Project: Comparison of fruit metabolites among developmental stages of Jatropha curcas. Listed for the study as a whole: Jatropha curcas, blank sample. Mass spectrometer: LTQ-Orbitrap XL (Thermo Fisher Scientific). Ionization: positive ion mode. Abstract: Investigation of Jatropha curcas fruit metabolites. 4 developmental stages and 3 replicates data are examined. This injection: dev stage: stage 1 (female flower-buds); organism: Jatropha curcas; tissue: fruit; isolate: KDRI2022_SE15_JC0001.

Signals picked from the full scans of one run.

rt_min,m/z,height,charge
32.77,441.284,1.6e6,1
33.12,349.198,1.1e6,1
33.12,344.243,9.0e5,1
33.15,102.091,2.3e6,-
33.34,102.091,2.0e6,-
33.46,102.091,2.3e6,-
33.65,102.091,1.9e6,-
33.93,102.091,2.1e6,-
34.06,102.091,2.1e6,-
34.22,102.091,2.1e6,-
34.43,311.221,9.2e5,1
34.50,102.091,2.1e6,-
34.62,345.060,8.4e5,1
34.81,102.091,2.2e6,-
34.93,102.091,2.0e6,-
35.00,235.180,6.7e6,-
35.18,102.091,2.0e6,-
35.22,213.148,2.2e6,1
35.22,195.138,1.7e6,1
35.25,1123.677,7.3e5,1
35.46,102.091,2.1e6,-
35.50,540.612,8.0e5,-
35.53,102.091,2.0e6,-
35.62,228.196,9.6e5,1
35.83,102.091,1.8e6,-
35.90,102.091,2.1e6,-
35.93,540.946,6.6e5,-
36.05,207.138,1.0e6,1
36.05,225.148,8.4e5,1
36.18,266.232,2.1e6,1
36.18,271.188,1.5e6,1
36.21,249.206,6.9e6,1
36.21,473.362,6.4e6,1
36.21,455.352,4.8e6,1
36.21,981.739,3.4e6,1
36.21,437.341,9.2e5,1
36.30,333.203,7.3e5,1
36.34,102.091,2.0e6,-
36.34,328.248,8.0e5,1
36.40,694.401,2.1e6,1
36.40,677.374,1.7e6,1
36.40,404.207,1.6e6,1
36.40,387.180,1.5e6,1
36.40,659.363,7.8e5,1
36.40,353.268,7.7e5,1
36.40,497.311,7.7e5,1
36.47,309.206,1.1e6,1
36.47,409.162,1.1e6,1
36.47,425.136,1.1e6,1
36.72,102.091,2.0e6,-
36.83,253.086,3.5e7,1
36.98,403.228,7.4e5,2
37.00,767.502,8.4e7,1
37.00,102.091,2.2e6,-
37.03,784.529,1.3e6,1
37.05,102.091,2.5e6,-
37.16,789.484,3.9e6,1
37.16,805.458,8.2e5,1
37.30,333.203,1.9e6,1
37.30,102.091,1.8e6,-
37.30,275.200,7.5e5,1
37.35,102.091,2.1e6,-
37.45,311.221,2.7e6,1
37.45,293.211,1.0e6,1
37.72,540.612,7.4e5,-
37.75,102.091,1.8e6,-
37.81,333.203,1.2e6,1
37.90,476.277,1.1e6,1
37.93,102.091,2.1e6,-
38.02,335.219,1.3e6,1
38.08,389.230,1.1e6,1
38.08,349.237,6.5e5,1
38.21,333.203,2.7e6,1
38.21,643.418,1.0e6,1
38.21,293.211,9.5e5,1
38.21,328.248,8.7e5,1
38.21,349.177,7.4e5,1
38.31,102.091,1.7e6,-
38.37,102.091,1.9e6,-
38.65,102.091,2.0e6,-
38.71,333.203,1.4e6,1
38.77,102.091,1.9e6,-
38.83,529.277,1.0e6,1
38.83,540.946,6.4e5,3
39.13,437.193,1.5e6,1
39.13,453.167,1.1e6,1
39.13,432.238,8.1e5,1
39.23,595.288,9.1e5,1
39.29,335.219,9.3e5,1
39.32,295.227,1.6e6,1
39.32,313.237,9.7e5,1
39.42,102.091,2.1e6,-
39.60,333.203,4.3e6,1
39.60,293.211,2.7e6,1
39.60,311.221,6.8e5,1
39.63,102.091,1.8e6,-
39.72,102.091,1.9e6,-
39.78,335.219,3.7e6,1
39.78,102.091,1.7e6,-
39.78,295.226,1.5e6,1
39.78,647.449,1.2e6,1
39.78,330.264,1.2e6,1
39.78,351.193,9.9e5,1
40.00,102.091,1.9e6,-
40.14,102.091,2.0e6,-
40.19,886.537,9.9e6,1
40.19,864.555,7.1e6,1
40.19,881.582,2.2e6,1
40.19,902.511,1.0e6,1
40.36,335.219,7.5e5,1
40.54,478.293,2.9e6,1
40.69,518.324,1.9e6,1
40.81,532.348,1.8e6,1
40.81,353.269,1.5e6,1
40.81,497.311,1.4e6,1
40.81,537.303,1.2e6,1
40.84,102.091,1.9e6,-
40.84,393.261,9.7e5,1
41.03,810.415,2.1e6,2
41.03,102.091,1.8e6,-
41.21,335.219,2.5e6,1
41.21,295.227,1.2e6,1
41.39,331.188,6.5e5,1
41.48,102.091,1.8e6,-
41.63,293.211,8.3e6,1
41.63,102.091,1.7e6,-
41.63,315.193,1.6e6,1
41.66,457.367,1.4e6,1
41.66,439.357,7.9e5,1
41.69,522.282,7.4e5,1
41.82,277.216,1.2e6,1
41.94,102.091,1.9e6,-
42.12,277.216,1.4e6,1
42.16,102.091,1.4e6,-
42.16,391.245,1.0e6,1
42.41,102.091,1.6e6,-
42.47,811.417,9.1e5,-
42.56,331.188,2.4e6,1
42.56,102.091,2.0e6,-
42.56,309.206,6.0e5,1
43.00,102.091,1.7e6,-
43.19,597.303,9.6e5,1
43.38,293.211,2.6e6,1
43.38,315.193,2.1e6,1
43.57,102.091,1.1e6,-
43.63,102.091,1.5e6,-
43.66,347.219,1.7e6,1
43.70,102.091,1.4e6,-
43.91,102.091,1.5e6,-
43.94,279.232,7.6e5,1
44.25,102.091,1.5e6,-
44.25,333.203,7.9e5,1
44.65,102.091,1.3e6,-
44.68,102.091,1.4e6,-
44.81,102.091,1.5e6,-
45.02,102.091,1.3e6,-
45.14,102.091,1.3e6,-
45.23,295.227,2.7e6,1
45.23,317.209,1.6e6,1
45.26,520.339,4.6e6,1
45.84,102.091,1.2e6,-
46.42,410.472,2.0e6,1
46.51,102.091,1.1e6,-
46.66,1123.678,1.3e6,-
47.11,102.091,1.0e6,-
47.54,102.091,9.7e5,-
47.57,786.601,2.2e6,1
47.57,756.554,1.6e6,1
47.57,1124.681,8.4e5,-
47.59,102.091,1.0e6,-
47.81,1098.886,1.1e6,-
47.81,433.235,9.0e5,1
47.81,1370.091,8.6e5,1
47.81,1068.839,7.5e5,-
47.93,102.091,9.2e5,-
48.08,1099.889,7.5e5,1
48.35,102.091,7.3e5,-
48.53,102.091,7.9e5,-
48.77,102.091,6.2e5,-
48.80,391.284,1.0e6,1
49.32,102.091,6.7e5,-
49.79,643.588,8.9e5,1
49.79,1286.169,8.5e5,1
50.23,649.559,6.1e5,1
50.46,609.280,4.1e6,1
50.68,650.627,3.3e6,1
50.79,338.342,5.4e6,1
51.62,685.635,7.7e5,1
51.62,699.596,6.1e5,1
52.60,607.256,9.8e5,1
52.69,378.035,3.4e6,-
52.69,380.032,1.1e6,-
54.35,376.038,3.7e6,-
55.14,441.373,1.5e6,1
55.32,593.276,3.1e6,1
56.21,282.279,7.6e5,1
56.83,235.181,8.7e6,1
56.83,621.271,1.3e6,1
